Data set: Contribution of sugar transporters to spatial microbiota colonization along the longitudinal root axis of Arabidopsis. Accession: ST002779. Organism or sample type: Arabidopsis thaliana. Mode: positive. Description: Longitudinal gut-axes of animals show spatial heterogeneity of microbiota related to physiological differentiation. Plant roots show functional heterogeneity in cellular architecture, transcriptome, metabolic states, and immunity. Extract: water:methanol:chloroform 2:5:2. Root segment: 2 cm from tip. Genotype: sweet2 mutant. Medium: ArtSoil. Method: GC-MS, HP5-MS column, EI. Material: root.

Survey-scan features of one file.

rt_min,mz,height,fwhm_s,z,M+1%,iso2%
14.01,375.1,3.0e4,2,1,31,17
14.01,211.0,1.7e4,2,1,19,20
14.08,258.2,4.3e4,2,1,22,6
14.08,285.2,2.0e4,2,1,26,9
14.08,117.0,1.9e4,2,-,-,-
14.09,217.1,1.6e4,2,-,-,-
14.28,73.1,1.7e5,2,1,10,-
14.28,173.0,1.2e5,2,1,14,6
14.28,157.0,8.3e4,2,1,15,6
14.28,129.0,3.0e4,2,-,-,-
14.29,316.1,7.8e4,2,1,25,12
14.29,245.1,4.8e4,3,-,-,-
14.29,290.1,3.6e4,2,1,27,13
14.29,133.0,2.4e4,2,-,-,-
14.29,246.1,1.8e4,2,-,-,-
14.39,245.1,4.2e4,2,-,-,-
14.43,327.0,2.6e4,2,1,30,18
14.43,405.1,2.2e4,2,1,41,21
14.44,228.1,2.3e4,2,1,26,8
14.50,173.0,2.7e4,2,1,16,-
14.50,157.0,2.0e4,2,1,15,-
14.50,316.1,1.7e4,2,1,22,12
14.53,217.1,8.9e4,2,1,22,-
14.53,307.1,6.4e4,2,1,29,15
14.53,103.0,6.3e4,2,1,11,7
14.58,275.1,2.0e4,2,1,27,-
14.59,205.1,3.4e4,2,1,22,-
14.59,219.1,1.7e4,2,-,-,-
14.59,292.1,1.6e4,2,1,32,16
14.59,133.0,2.1e4,3,-,-,-
14.59,157.0,1.8e4,2,-,-,-
14.59,204.1,1.7e4,2,-,-,-
14.59,132.0,1.6e4,2,-,-,-
14.60,331.1,4.6e5,2,1,31,16
14.60,73.1,3.4e5,2,1,11,-
14.60,188.1,1.6e5,2,-,-,-
14.60,431.2,1.3e5,1,1,39,22
14.60,187.1,1.2e5,2,-,-,-
14.60,243.1,9.9e4,2,1,23,28
14.60,189.1,9.1e4,2,-,-,-
14.60,100.0,7.9e4,2,-,-,-
14.60,201.1,6.3e4,2,-,-,-
14.60,261.1,5.7e4,2,-,-,-
14.60,316.1,5.4e4,2,-,-,-
14.60,171.1,4.6e4,2,-,-,-
14.60,357.1,4.4e4,2,1,37,21
14.60,146.1,4.2e4,2,-,-,-
14.60,173.0,3.7e4,2,-,-,-
14.60,356.2,3.3e4,2,-,-,-
14.60,130.0,2.7e4,2,-,-,-
14.60,190.1,2.5e4,2,-,-,-
14.60,258.1,2.3e4,2,-,-,-
14.60,174.1,2.2e4,2,-,-,-
14.60,172.1,2.1e4,2,-,-,-
14.60,317.1,2.0e4,2,-,-,-
14.60,202.1,1.9e4,2,-,-,-
14.60,262.1,1.9e4,2,-,-,-
14.60,72.1,1.8e4,2,-,-,-
14.60,116.0,1.6e4,2,-,-,-
14.60,446.2,1.2e5,1,1,42,21
14.60,330.1,3.1e4,2,-,-,-
14.61,217.1,7.3e4,3,1,21,-
14.61,103.1,4.6e4,3,1,12,-
14.61,307.1,5.2e4,2,1,31,15
14.64,518.3,4.0e4,2,1,50,27
14.64,428.2,2.5e4,2,1,41,25
14.68,191.1,3.6e4,2,1,20,10
14.68,204.1,8.9e4,3,-,-,-
14.75,319.2,1.3e6,2,1,30,15
14.75,205.1,9.1e5,2,1,20,10
14.75,73.1,6.8e5,2,1,9,-
14.75,147.1,6.7e5,2,1,16,10
14.75,160.1,4.7e5,2,1,18,5
14.75,217.1,3.9e5,2,1,23,10
14.75,103.0,1.6e5,2,1,10,18
14.75,157.0,1.5e5,2,1,19,10
14.75,129.0,1.3e5,2,-,-,-
14.75,229.1,1.2e5,2,1,28,-
14.75,117.0,1.1e5,2,1,11,9
14.75,204.1,9.5e4,2,-,-,-
14.75,189.1,9.5e4,2,-,-,-
14.75,133.0,8.9e4,2,1,18,8
14.75,307.1,5.4e4,2,1,27,15
14.75,191.1,5.3e4,2,1,17,10
14.75,291.1,5.2e4,2,1,33,20
14.75,231.1,4.7e4,2,-,-,-
14.75,305.1,4.7e4,2,-,-,-
14.75,277.1,4.3e4,2,1,31,17
14.75,364.2,4.0e4,2,-,-,-
14.75,131.0,3.7e4,2,-,-,-
14.75,89.0,3.7e4,2,1,10,8
14.75,274.1,3.4e4,2,-,-,-
14.75,262.1,3.0e4,2,1,29,13
14.75,130.1,2.9e4,2,-,-,-
14.75,216.1,2.8e4,2,-,-,-
14.75,201.1,2.8e4,2,-,-,-
14.75,233.1,2.8e4,2,-,-,-
14.75,190.1,2.3e4,2,-,-,-
14.75,163.0,2.3e4,2,1,18,10
14.75,221.1,2.2e4,2,-,-,-
14.75,365.2,2.1e4,2,1,39,14
14.75,306.1,1.9e4,2,-,-,-
14.75,143.0,1.9e4,2,-,-,-
14.75,234.1,1.8e4,2,-,-,-
14.75,232.1,1.8e4,2,-,-,-
14.75,100.0,1.8e4,2,-,-,-
14.75,101.0,1.7e4,2,-,-,-
14.75,374.2,1.5e4,2,1,32,-
14.75,300.1,1.7e4,2,1,26,-
14.91,319.1,2.0e5,2,1,30,15
14.91,205.1,1.4e5,2,1,20,12
14.91,73.1,1.4e5,2,1,10,-
14.91,160.1,6.5e4,2,1,19,6
14.91,217.1,5.9e4,2,-,-,-
14.91,103.1,4.6e4,2,1,11,11
14.91,157.0,2.6e4,2,1,15,12
14.91,129.0,2.4e4,2,-,-,-
14.91,133.0,2.4e4,2,-,-,-
14.91,117.0,2.1e4,2,1,13,15
14.91,229.1,1.8e4,2,-,-,-
14.91,204.1,1.7e4,2,-,-,-
14.91,189.0,1.7e4,2,-,-,-
14.95,218.1,2.5e4,2,1,26,12
15.02,319.2,5.9e4,2,1,31,17
15.02,205.1,3.9e4,2,1,21,-
15.02,217.1,3.2e4,2,1,24,11
15.07,374.1,3.5e4,2,1,29,16
15.09,332.1,4.8e4,2,1,34,17
15.09,205.1,1.8e4,3,1,20,-
15.13,73.1,1.2e5,3,1,10,-
15.13,221.1,7.9e4,2,1,25,14
15.13,281.0,1.4e5,2,1,28,18
15.13,429.1,6.2e4,2,1,43,30
15.13,503.2,6.2e4,2,1,51,-
15.13,355.1,5.9e4,2,1,36,23
15.13,341.0,4.6e4,2,1,36,25
15.13,207.0,4.0e4,2,1,23,14
15.13,415.0,2.8e4,2,1,41,-
15.13,505.2,2.2e4,2,1,37,16
15.33,191.1,6.1e4,2,1,20,10
15.33,217.1,3.7e4,2,1,25,14
15.34,204.1,1.2e5,2,1,21,9
15.44,293.2,4.5e4,2,1,28,7
15.55,73.1,8.3e4,3,-,-,-
15.55,292.1,7.3e4,2,1,29,14
15.55,217.1,5.1e4,2,1,25,15
15.55,205.1,4.1e4,2,1,20,-
15.55,305.1,3.3e4,2,1,30,-
15.55,333.1,2.6e4,2,1,33,18
15.55,103.0,1.9e4,3,1,13,-
15.55,319.1,4.7e4,2,1,31,20
15.63,117.0,6.8e5,2,1,10,4
15.63,73.1,3.9e5,2,1,11,-
15.63,132.0,3.7e5,2,-,-,-
15.63,75.0,2.9e5,2,1,7,7
15.63,129.0,2.8e5,2,1,14,-
15.63,145.1,2.4e5,2,1,14,-
15.63,131.0,1.1e5,2,-,-,-
15.63,201.1,8.5e4,2,1,18,6
15.63,133.0,7.5e4,2,-,-,-
15.63,69.1,5.2e4,2,-,-,-
15.63,285.2,5.0e4,2,1,26,8
15.63,116.1,4.0e4,2,-,-,-
15.63,83.1,3.3e4,2,-,-,-
15.63,97.1,3.2e4,2,-,-,-
15.63,187.1,3.1e4,2,-,-,-
15.63,95.1,3.0e4,2,-,-,-
15.63,185.1,2.8e4,2,1,18,-
15.63,81.1,2.5e4,2,-,-,-
15.63,98.1,2.5e4,2,-,-,-
15.63,143.0,2.4e4,2,-,-,-
15.63,134.0,2.1e4,2,-,-,-
15.63,67.0,1.9e4,2,-,-,-
15.63,171.1,1.9e4,2,-,-,-
15.63,72.1,1.8e4,2,-,-,-
15.63,257.2,1.7e4,2,1,29,14
15.63,71.1,1.7e4,2,-,-,-
15.63,111.1,1.6e4,2,-,-,-
15.63,105.0,1.5e4,2,-,-,-
15.63,313.2,9.2e5,2,1,25,7
15.63,328.3,8.6e4,2,1,26,7
15.63,269.2,4.8e4,2,1,26,28
15.63,159.1,2.7e4,2,1,19,8
15.63,243.1,2.6e4,2,1,28,9
15.63,229.1,1.9e4,2,-,-,-
15.94,189.1,3.7e4,2,1,20,-
15.94,259.1,7.1e4,2,1,24,11
15.94,100.0,2.0e4,3,-,-,-
16.00,258.1,8.4e4,2,-,-,-
16.00,159.0,3.0e4,2,1,17,-
16.00,243.1,2.6e4,2,1,22,-
16.08,322.1,1.6e4,4,1,31,20
16.09,319.1,2.0e4,5,1,30,-
16.09,205.1,3.1e4,5,-,-,-
16.09,103.0,2.6e4,5,1,12,-
16.10,218.1,2.9e4,5,-,-,-
16.10,73.1,1.1e5,8,-,-,-
16.10,217.1,1.1e5,4,-,-,-
16.10,129.0,1.8e4,3,-,-,-
16.10,169.0,1.5e4,2,1,20,-
16.10,361.2,7.7e4,2,1,33,19
16.10,204.1,4.6e4,3,-,-,-
16.10,271.1,1.5e4,2,1,24,26
16.24,103.0,1.6e4,2,1,12,-
16.24,305.1,2.0e5,2,1,30,16
16.24,217.1,1.9e5,2,1,20,9
16.24,318.1,1.0e5,2,-,-,-
16.24,191.1,9.7e4,2,1,19,9
16.24,265.1,4.7e4,2,1,26,-
16.24,319.1,4.7e4,2,-,-,-
16.24,204.1,3.9e4,2,-,-,-
16.24,129.0,2.1e4,2,-,-,-
16.24,320.1,2.0e4,2,1,32,9
16.24,433.2,1.7e4,2,-,-,-
16.25,73.1,1.5e5,3,1,9,-
16.25,133.0,2.3e4,2,-,-,-
16.25,432.2,2.1e4,2,-,-,-
16.25,367.1,1.7e4,2,1,35,-
16.26,267.0,1.6e4,3,1,29,20
16.26,221.1,1.1e5,2,1,24,14
16.26,207.0,4.6e4,2,1,22,14
16.26,355.1,2.3e5,2,1,35,23
16.26,281.0,1.1e5,2,1,30,18
16.26,429.1,3.8e4,2,1,44,-
16.26,341.0,3.4e4,2,1,35,26
16.26,415.1,2.4e4,2,1,44,-
16.26,503.1,2.3e4,2,1,50,-
16.26,295.1,2.0e4,2,1,34,20
16.26,401.0,1.7e4,2,1,38,-
16.27,232.1,1.6e4,2,-,-,-
16.44,319.1,1.8e4,2,1,32,17
16.90,117.0,1.5e4,6,1,14,-
16.91,314.3,1.9e4,2,1,28,8
16.97,333.1,2.8e4,2,1,33,18
17.05,341.3,8.5e5,2,1,27,7
17.05,117.0,6.2e5,2,1,10,4
17.05,132.0,3.6e5,2,-,-,-
17.05,73.1,3.4e5,2,1,10,-
17.05,129.0,2.6e5,2,1,13,-
17.05,145.1,2.5e5,2,1,14,-
17.05,75.0,2.4e5,2,1,7,7
17.05,356.3,1.2e5,2,1,28,8
17.05,131.0,9.5e4,2,-,-,-
17.05,201.1,9.3e4,2,1,19,7
17.05,133.0,8.2e4,2,-,-,-
17.05,313.2,5.4e4,2,1,26,-
17.05,69.1,5.1e4,2,-,-,-
17.05,297.3,4.6e4,2,1,27,-
17.05,83.1,3.5e4,2,-,-,-
17.05,116.0,3.4e4,2,-,-,-
17.05,257.2,3.3e4,2,1,24,9
17.05,97.1,3.2e4,2,-,-,-
17.05,187.1,3.1e4,2,-,-,-
17.05,185.1,3.1e4,2,1,18,-
17.05,95.1,2.9e4,2,-,-,-
17.05,159.1,2.6e4,2,1,17,8
17.05,98.1,2.5e4,2,-,-,-
17.05,81.1,2.4e4,2,-,-,-
17.05,143.0,2.3e4,2,-,-,-
17.05,134.0,2.2e4,2,-,-,-
17.05,71.1,2.1e4,2,-,-,-
17.05,243.2,2.0e4,2,-,-,-
17.05,111.1,1.8e4,2,-,-,-
17.05,67.1,1.8e4,2,-,-,-
17.05,171.1,1.8e4,2,1,18,-
17.05,271.2,1.6e4,2,1,25,12
17.09,299.1,3.8e4,2,1,27,17
17.09,227.0,3.1e4,2,1,21,-
17.09,315.1,2.3e4,2,1,29,27
17.09,211.0,2.0e4,2,1,18,-
17.12,414.2,9.8e4,1,1,37,17
17.12,242.1,3.0e4,2,-,-,-
17.12,156.1,1.9e4,2,-,-,-
17.20,333.1,2.8e4,2,-,-,-
17.29,429.1,1.9e5,2,1,43,-
17.29,355.1,1.9e5,2,1,36,24
17.29,221.1,1.4e5,2,1,24,13
17.29,73.1,1.3e5,2,1,9,-
17.29,281.0,1.1e5,2,1,26,18
17.29,207.0,6.1e4,2,1,21,13
17.29,431.1,5.9e4,2,1,29,10
17.29,341.0,4.3e4,2,1,34,25
17.29,295.1,3.6e4,2,1,33,19
17.29,415.0,2.0e4,2,1,41,26
17.29,401.0,2.0e4,2,1,41,-
17.29,267.0,2.0e4,2,1,28,18
17.92,299.1,2.0e4,2,1,24,14
17.92,387.1,1.6e4,2,1,35,22
18.24,221.1,1.7e5,2,1,23,14
18.24,281.0,1.7e5,2,1,29,18
18.24,73.1,1.5e5,2,1,9,-
18.24,207.0,7.9e4,2,1,21,12
18.24,267.0,2.4e4,2,1,30,19
18.24,369.1,2.2e4,2,-,-,-
18.24,429.1,1.7e5,2,1,42,29
18.24,355.1,1.7e5,2,1,35,24
18.24,503.2,8.0e4,2,1,51,-
18.24,341.0,5.4e4,2,1,34,22
18.24,295.1,5.3e4,2,1,30,20
18.24,505.1,3.0e4,2,1,34,15
18.24,415.1,2.7e4,2,1,38,27
18.24,401.0,2.2e4,2,1,37,30
18.24,327.0,1.8e4,2,1,28,24
19.13,221.1,2.4e5,2,1,23,13
19.13,73.1,1.7e5,2,1,9,-
19.13,267.0,3.2e4,2,1,25,17
19.13,325.0,1.8e4,2,1,36,-
19.13,355.1,3.4e5,2,1,35,23
19.13,281.0,2.1e5,2,1,30,18
19.13,429.1,1.6e5,2,1,42,30
19.13,207.0,1.0e5,2,1,22,13
19.13,503.2,7.6e4,2,1,49,-
19.13,295.1,7.1e4,2,1,29,19
19.13,341.0,6.4e4,2,1,33,22
19.13,369.1,3.4e4,2,1,34,23
19.13,415.0,3.2e4,2,1,41,30
19.13,401.0,2.8e4,2,1,35,29
19.13,505.1,2.7e4,2,1,36,19
19.13,327.0,2.2e4,2,1,30,21
19.13,265.0,1.6e4,2,1,31,-
19.51,186.1,2.2e4,2,1,16,9
19.96,361.2,4.7e5,2,1,32,16
19.96,147.1,3.3e5,3,1,16,10
19.96,73.1,2.7e5,2,1,9,-
19.96,217.1,1.6e5,2,1,23,13
19.96,437.2,7.5e4,2,1,39,22
19.96,271.1,5.9e4,2,1,26,11
19.96,169.0,4.8e4,2,1,16,9
19.96,103.0,3.7e4,2,1,12,-
19.96,243.1,3.4e4,2,1,23,29
19.96,191.0,3.4e4,2,1,22,22
19.96,129.0,3.4e4,2,1,17,-
19.96,451.2,2.9e4,2,1,44,23
19.96,319.2,2.8e4,2,-,-,-
19.96,205.1,2.5e4,2,-,-,-
19.96,133.0,1.9e4,2,1,18,-
19.96,131.0,1.9e4,2,-,-,-
19.96,204.1,1.8e4,2,-,-,-
19.96,355.1,3.6e5,2,1,35,23
19.96,221.1,2.9e5,2,1,24,13
19.96,429.1,2.8e5,2,1,42,29
19.96,281.0,2.2e5,2,1,29,18
19.96,207.0,1.3e5,2,1,21,13
19.96,295.1,9.5e4,2,1,31,20
19.96,341.0,7.0e4,2,1,33,23
19.96,503.2,6.3e4,2,1,51,-
19.96,369.1,4.6e4,2,1,39,24
19.96,267.0,3.6e4,2,1,26,19
19.96,415.0,3.4e4,2,1,40,28
19.96,401.0,3.1e4,2,1,40,26
19.96,327.0,2.5e4,2,1,33,22
19.96,505.1,2.1e4,2,1,39,17
19.96,325.0,1.9e4,2,1,36,-
19.96,265.0,1.9e4,2,1,28,-
19.96,279.1,1.5e4,2,-,-,-
20.02,239.2,1.6e4,1,1,19,-
20.11,239.2,2.1e4,2,1,19,4
20.58,185.1,5.0e4,1,1,14,-
20.66,204.1,2.4e4,2,1,24,12
20.67,361.2,1.8e4,2,1,31,21
20.74,355.1,3.0e5,2,1,36,24
20.74,221.1,2.9e5,2,1,23,13
20.74,429.1,2.5e5,2,1,42,-
20.74,281.0,2.3e5,2,1,29,18
20.74,73.1,1.7e5,2,1,10,-
20.74,207.0,1.3e5,2,1,22,13
20.74,295.1,9.4e4,2,1,30,20
20.74,431.1,7.5e4,2,1,29,12
20.74,341.0,6.8e4,2,1,33,26
20.74,369.1,4.7e4,2,1,40,25
20.74,267.0,3.5e4,2,1,29,19
20.74,401.0,3.0e4,2,1,40,26
20.74,327.0,2.5e4,2,1,30,20
20.74,265.0,1.8e4,2,1,29,-
20.74,325.0,1.8e4,2,1,33,-
20.74,503.2,8.7e4,2,1,52,-
20.74,505.2,3.1e4,2,1,39,16
20.74,415.0,3.1e4,2,1,44,29
20.74,279.0,1.7e4,2,-,-,-
21.12,267.2,2.4e4,2,1,18,-
21.19,267.2,2.6e4,3,1,22,-
21.19,201.1,1.5e4,3,1,19,10
21.47,221.1,2.4e5,2,1,25,14
21.47,281.0,1.9e5,2,1,29,18
21.47,73.1,1.4e5,2,1,9,-
21.47,207.0,1.3e5,3,1,22,-
21.47,295.1,8.5e4,2,1,30,18
21.47,341.0,5.8e4,2,1,33,25
21.47,267.0,3.1e4,2,1,27,19
21.47,327.0,2.0e4,2,1,34,21
21.47,355.1,2.6e5,2,1,36,23
21.47,429.1,1.8e5,2,1,43,28
21.47,503.2,7.0e4,2,1,52,-
21.47,369.1,4.1e4,2,1,38,26
21.47,505.2,2.7e4,2,1,37,16
21.47,415.1,2.6e4,2,1,35,-
21.47,401.0,2.3e4,2,1,43,-
21.63,217.1,2.6e4,2,-,-,-
21.63,191.0,2.6e4,2,1,18,-
21.63,204.1,1.8e4,2,-,-,-
